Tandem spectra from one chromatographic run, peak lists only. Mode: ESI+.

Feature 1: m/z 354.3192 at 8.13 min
75.022;248 98.104;224 99.067;327 101.044;360 109.101;248 113.082;402 124.998;224 129.073;294 130.073;304 131.089;248 141.108;252 263.248;323 267.019;262 285.257;229 313.289;271 314.296;248 323.059;257 328.815;229 331.301;920 332.305;406 350.371;397 354.318;1000

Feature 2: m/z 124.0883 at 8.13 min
79.947;183 86.981;135 115.962;110 124.088;1000

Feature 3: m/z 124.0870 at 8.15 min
107.038;114 124.088;1000

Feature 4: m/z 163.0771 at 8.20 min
100.958;392 105.034;1000 106.037;432 117.964;304 119.886;216 133.982;291 135.965;466 148.138;41 163.077;635

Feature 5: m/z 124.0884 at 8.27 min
100.065;92 107.059;120 124.088;1000

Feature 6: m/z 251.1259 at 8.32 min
82.943;297 169.130;370 208.147;268 211.074;58 211.094;326 225.215;420 251.127;1000

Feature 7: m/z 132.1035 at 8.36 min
86.081;109 86.097;792 87.102;122 87.120;89 97.012;140 98.958;80 109.024;149 110.014;135 111.023;446 112.020;255 112.902;89 113.969;168 115.966;106 116.882;91 117.966;162 118.967;166 121.024;253 124.854;51 124.965;111 124.983;64 127.969;135 132.105;1000

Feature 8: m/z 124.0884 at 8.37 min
123.092;173 123.965;155 124.037;155 124.089;1000 124.117;62

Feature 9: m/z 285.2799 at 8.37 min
84.978;357 95.084;286 148.962;262 167.143;233 185.027;262 210.878;286 213.127;209 215.890;248 220.878;243 226.225;248 235.900;405 237.895;238 247.244;300 247.948;262 251.176;362 261.899;233 263.891;271 267.107;252 270.003;333 280.900;248 281.902;529 285.281;1000

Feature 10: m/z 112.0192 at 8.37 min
88.011;1000 89.004;885 93.866;402 97.012;919 99.934;563 100.014;712 101.012;644 106.013;161 109.020;942

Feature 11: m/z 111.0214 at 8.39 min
97.014;670 98.976;541 100.988;165 109.018;1000

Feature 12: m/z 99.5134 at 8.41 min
88.006;549 88.781;363 90.946;513 97.012;513 99.512;1000

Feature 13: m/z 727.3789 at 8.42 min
156.101;102 157.121;96 159.100;107 166.001;107 176.164;102 193.015;96 197.110;104 199.124;107 219.120;96 256.166;104 311.130;97 336.217;107 337.107;1000 338.109;396 339.110;107 448.296;99 463.250;107 466.010;100 505.351;108 541.834;121 724.467;177 725.805;121

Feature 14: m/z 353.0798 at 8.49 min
151.100;331 152.172;99 153.053;359 157.799;366 160.077;261 177.049;282 201.037;352 221.141;240 230.140;282 231.197;317 233.072;345 307.299;190 312.327;268 321.286;303 329.162;268 331.311;289 334.198;211 335.245;282 337.104;444 351.157;106 351.210;1000 353.079;613

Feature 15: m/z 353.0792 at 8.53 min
86.107;190 167.104;178 167.194;142 211.054;142 233.081;134 233.121;261 243.139;154 249.148;304 258.027;123 258.756;154 312.338;292 313.062;190 314.298;146 339.261;190 343.886;134 349.970;126 350.747;99 351.121;206 351.179;194 351.214;1000

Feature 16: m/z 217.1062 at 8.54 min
86.112;171 125.096;685 133.931;342 151.939;640 167.189;549 176.106;396 176.954;117 215.114;532 217.106;1000

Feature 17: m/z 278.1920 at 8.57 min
91.055;94 117.071;139 118.080;69 141.070;104 149.020;91 150.031;97 157.066;73 166.070;88 178.081;84 179.086;186 179.142;89 191.086;224 192.096;78 193.098;86 205.101;122 218.107;82 219.132;81 233.134;235 234.131;75 267.023;70 276.268;97 278.194;1000

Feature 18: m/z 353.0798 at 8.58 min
93.069;264 108.094;298 138.909;231 169.128;279 171.098;240 185.021;264 262.028;197 265.003;173 270.068;173 285.026;197 309.041;168 312.324;274 326.818;236 332.311;260 333.224;264 335.303;192 337.199;255 351.119;226 351.177;212 351.220;1000 351.268;317 353.077;596

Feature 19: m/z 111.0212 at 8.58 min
78.999;486 89.001;444 92.890;437 93.059;451 97.010;458 99.945;359 100.015;507 107.014;366 108.891;246 111.024;1000

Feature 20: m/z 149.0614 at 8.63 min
105.034;436 116.975;124 122.071;97 126.970;80 149.061;1000

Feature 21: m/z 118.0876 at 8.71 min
97.769;102 118.087;1000

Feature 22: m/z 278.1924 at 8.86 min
91.056;116 105.068;148 117.071;218 118.071;103 149.023;131 150.051;79 179.079;139 191.087;321 192.092;94 196.945;86 203.085;233 218.105;124 218.151;92 219.112;79 233.133;116 234.140;163 236.196;96 249.220;146 254.885;146 261.147;105 276.228;122 278.194;1000

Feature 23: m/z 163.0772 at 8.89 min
98.978;228 105.035;405 109.066;342 122.079;316 131.080;266 163.075;1000

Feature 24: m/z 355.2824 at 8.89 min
97.100;132 163.082;69 211.150;77 226.081;73 234.108;12 243.818;12 289.057;69 313.308;75 315.105;114 321.204;81 321.243;88 324.229;134 336.265;75 338.346;90 353.075;92 353.268;94 355.285;1000

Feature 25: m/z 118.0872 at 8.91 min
93.078;137 107.022;159 118.087;1000

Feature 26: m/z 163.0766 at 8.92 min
86.961;41 87.016;216 105.034;655 117.955;196 125.071;487 141.983;135 163.078;1000

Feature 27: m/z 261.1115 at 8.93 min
86.070;68 93.109;9 102.063;60 133.839;32 134.044;25 157.997;90 184.101;91 184.892;29 185.097;72 191.854;96 191.882;90 198.130;49 200.147;80 220.843;49 232.096;74 238.883;78 240.980;81 261.114;1000

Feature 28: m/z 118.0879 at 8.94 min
116.973;206 117.099;170 118.089;1000 118.121;242

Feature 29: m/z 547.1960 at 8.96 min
108.086;113 117.090;61 137.108;69 157.104;60 175.138;54 185.124;58 204.162;79 223.088;50 233.079;216 234.102;59 288.001;54 307.150;59 333.192;52 337.104;1000 338.107;295 339.117;81 366.159;58 367.270;78 379.213;60 503.035;52 540.328;62 544.439;69

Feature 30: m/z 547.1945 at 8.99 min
88.901;39 108.089;55 117.092;90 137.105;44 175.137;62 175.158;41 200.125;38 204.155;41 231.107;44 233.079;133 298.359;44 307.147;38 320.172;38 336.790;41 337.106;1000 338.110;211 339.111;59 349.256;54 365.138;62 496.808;49 505.332;57 545.406;57

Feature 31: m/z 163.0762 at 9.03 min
105.034;376 123.054;312 136.969;210 157.990;318 163.077;1000

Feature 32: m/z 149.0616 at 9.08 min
98.963;177 104.992;118 105.034;342 106.041;136 149.061;1000

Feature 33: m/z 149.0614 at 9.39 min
91.058;314 105.037;385 116.884;265 116.968;199 118.887;319 130.950;115 149.062;1000

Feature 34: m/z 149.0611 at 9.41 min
105.037;314 106.033;209 116.977;224 118.968;181 123.971;213 134.964;134 149.060;1000

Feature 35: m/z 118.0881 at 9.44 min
98.962;90 118.089;1000

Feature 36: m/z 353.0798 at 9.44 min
103.078;176 110.067;162 121.111;190 154.086;135 163.077;157 169.131;143 176.999;154 224.194;146 228.128;151 232.217;179 263.917;234 264.101;113 267.130;190 309.895;127 311.128;138 336.215;149 337.207;209 351.121;242 351.172;113 351.216;1000 351.276;113 353.083;207

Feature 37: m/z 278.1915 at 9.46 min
91.054;89 105.073;101 117.071;109 118.074;116 120.137;121 151.912;103 155.090;185 177.033;103 179.083;114 191.088;171 192.087;100 204.093;101 205.102;103 215.099;128 218.108;107 218.130;85 233.135;313 234.154;85 235.137;96 235.186;96 239.123;100 278.192;1000

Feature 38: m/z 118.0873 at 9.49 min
100.114;177 118.089;1000

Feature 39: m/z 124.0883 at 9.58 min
105.954;28 119.937;42 124.088;1000

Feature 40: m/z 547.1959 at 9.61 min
101.074;78 101.094;78 117.095;62 130.162;81 137.109;67 223.884;61 230.941;68 233.082;165 247.836;66 248.158;68 261.961;61 280.937;61 319.156;71 335.774;92 337.107;1000 338.114;227 339.100;72 339.126;67 355.005;73 365.140;61 385.179;65 425.345;71

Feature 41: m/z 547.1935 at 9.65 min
87.040;62 108.084;57 117.089;70 203.082;73 214.031;62 233.080;198 255.234;69 279.197;64 289.078;58 327.242;57 333.235;65 335.223;60 337.106;1000 338.111;123 338.990;56 360.761;61 365.143;71 412.188;65 418.232;58 545.361;66 545.397;67 545.455;76

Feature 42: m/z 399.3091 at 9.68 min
190.904;71 190.924;46 199.071;43 220.043;59 233.078;52 233.120;74 283.270;54 285.174;48 299.153;84 321.236;45 337.100;61 338.119;52 342.678;64 355.214;75 357.003;67 359.143;59 367.250;66 383.199;48 397.172;57 397.213;55 397.327;52 399.310;1000

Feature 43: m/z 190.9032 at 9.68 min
133.070;1000 190.900;651

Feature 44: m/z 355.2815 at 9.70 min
137.096;153 156.983;107 160.084;151 171.113;169 183.863;140 197.126;117 199.121;114 207.875;117 219.232;122 223.087;140 245.116;164 254.174;130 270.123;169 309.792;140 310.314;148 314.019;112 323.016;132 336.975;138 337.220;252 339.216;158 353.079;161 355.283;1000

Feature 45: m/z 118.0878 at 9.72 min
84.701;66 99.461;27 110.035;314 118.088;1000

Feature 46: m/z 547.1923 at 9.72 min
89.068;53 101.072;56 124.082;58 211.092;68 233.083;285 234.089;48 242.287;46 242.922;49 260.810;74 273.197;67 281.133;48 337.105;1000 338.109;75 339.111;119 365.144;62 381.300;50 399.339;48 510.342;46 529.377;72 545.316;57 545.353;50 545.385;102

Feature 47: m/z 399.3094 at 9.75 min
96.922;134 124.104;105 148.984;139 159.116;101 190.908;132 195.134;116 199.073;107 268.106;123 297.298;105 329.198;161 333.170;148 337.108;112 337.131;148 346.283;168 356.102;101 357.142;188 379.310;103 397.195;107 397.237;101 397.304;206 397.396;101 399.309;1000

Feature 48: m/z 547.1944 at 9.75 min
121.104;69 123.118;53 130.162;60 206.242;62 233.080;330 234.078;136 243.272;58 251.971;73 275.050;73 321.097;59 328.870;78 336.382;58 337.064;61 337.105;1000 338.110;299 339.101;109 375.163;59 391.245;53 463.337;59 527.997;57 544.420;66 545.368;100

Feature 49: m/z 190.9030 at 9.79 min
105.902;267 115.962;733 156.059;817 164.107;616 173.083;983 174.099;317 175.116;1000 184.976;583 190.900;750

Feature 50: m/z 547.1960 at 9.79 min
118.089;70 130.164;86 157.128;67 175.134;66 233.082;204 233.111;69 234.086;69 235.092;79 235.128;66 242.928;69 290.964;67 300.898;80 336.933;84 337.106;1000 338.076;69 338.112;522 339.112;116 353.082;80 368.048;70 445.267;70 462.982;80 545.368;87

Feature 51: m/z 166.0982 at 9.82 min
82.947;303 124.089;756 125.081;506 148.090;204 166.099;1000

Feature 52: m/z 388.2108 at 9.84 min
96.924;621 105.035;517 129.055;598 200.862;678 204.061;759 206.893;517 233.075;770 259.133;598 261.111;483 281.340;598 308.189;471 311.197;667 313.164;483 341.193;1000 341.237;552 343.215;563 351.220;598 369.991;586 371.232;931 386.252;862 386.294;690 388.214;540

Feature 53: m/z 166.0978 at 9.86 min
76.013;23 80.953;235 101.961;170 107.061;224 109.090;265 124.089;811 125.093;155 148.092;155 149.079;208 152.918;53 166.099;1000

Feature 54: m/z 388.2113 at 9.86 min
160.989;449 163.078;517 178.055;400 180.872;738 218.920;407 222.087;414 255.123;407 261.114;449 283.066;503 287.056;476 325.206;449 331.148;469 337.104;379 341.251;414 353.189;400 355.224;393 364.827;407 371.230;780 385.251;400 386.040;379 386.264;393 386.294;1000

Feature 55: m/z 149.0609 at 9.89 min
91.055;125 104.051;198 105.033;198 106.060;192 123.960;172 149.062;1000

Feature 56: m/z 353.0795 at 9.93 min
158.965;225 171.031;225 216.924;229 218.918;185 226.956;207 226.997;181 230.144;225 231.070;308 231.140;225 249.092;216 269.164;251 284.815;225 296.298;189 303.170;181 309.114;229 333.199;300 334.300;251 337.181;251 351.125;181 351.175;375 351.213;590 353.078;1000

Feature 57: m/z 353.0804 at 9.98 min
151.100;267 165.022;329 214.919;254 215.050;271 218.871;229 226.919;225 266.903;213 268.907;221 277.860;225 279.001;225 285.936;250 291.853;225 307.819;204 315.957;262 317.124;267 318.896;208 321.197;225 331.380;217 337.235;271 351.127;242 351.218;329 353.081;1000

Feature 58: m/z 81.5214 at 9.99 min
78.992;93 79.019;1000 79.923;94

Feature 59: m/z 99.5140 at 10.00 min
77.999;130 79.002;52 79.016;27 82.998;40 83.998;25 84.998;26 86.948;38 87.005;1000 88.006;179 88.025;73 89.004;106 90.008;35 90.948;34 96.011;314 97.012;228 98.008;75

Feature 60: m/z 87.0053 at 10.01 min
74.939;134 76.999;274 77.998;269 83.055;150 87.005;1000

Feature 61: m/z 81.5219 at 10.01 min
79.019;1000 79.091;55 79.124;137 79.300;102 79.408;75

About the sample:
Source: Homo sapiens
Mass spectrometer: maXis
Preparation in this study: Swab samples analyzed by LC-MS on a C18 column in positive mode, maXis instrument.
This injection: method: C18 column, positive mode, maXis; material: skin swab, ear
Data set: Surferbiome London
